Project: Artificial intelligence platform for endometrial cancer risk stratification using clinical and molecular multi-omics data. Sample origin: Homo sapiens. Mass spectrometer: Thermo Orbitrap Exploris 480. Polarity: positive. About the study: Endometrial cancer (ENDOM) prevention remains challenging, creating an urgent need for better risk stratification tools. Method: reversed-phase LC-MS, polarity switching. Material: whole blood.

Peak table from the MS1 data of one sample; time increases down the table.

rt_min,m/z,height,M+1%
6.88,233.112,7.7e5,-
6.88,500.130,4.7e5,-
6.89,386.290,2.9e6,26
6.89,256.300,1.4e6,-
6.89,475.243,1.1e6,29
6.89,184.073,4.9e5,-
6.90,413.305,7.9e5,-
6.90,665.350,6.7e5,-
6.90,619.294,6.2e5,-
6.90,519.256,5.7e5,-
6.90,660.395,5.7e5,-
6.90,441.209,5.2e5,-
6.91,225.196,9.2e5,-
6.91,172.170,7.2e5,-
6.92,363.213,7.4e5,-
6.92,533.325,6.2e5,-
6.92,390.262,5.0e5,-
6.94,462.267,4.7e6,30
6.94,538.281,2.4e6,32
6.94,480.278,1.4e6,28
6.94,560.262,1.4e6,27
6.94,89.116,1.4e6,-
6.94,498.288,1.0e6,-
6.95,302.215,5.0e6,17
6.95,399.326,1.7e6,33
6.95,644.494,1.1e6,-
6.95,280.264,9.6e5,-
6.95,417.336,9.6e5,26
6.95,688.520,9.4e5,-
6.95,732.546,9.1e5,-
6.95,207.174,8.1e5,-
6.95,776.572,7.8e5,-
6.96,209.117,6.4e6,14
6.96,356.279,4.7e6,24
6.96,651.371,3.1e6,35
6.96,381.315,2.7e6,25
6.96,569.200,2.7e6,38
6.96,251.128,2.0e6,20
6.96,646.416,1.1e6,40
6.96,530.191,1.1e6,39
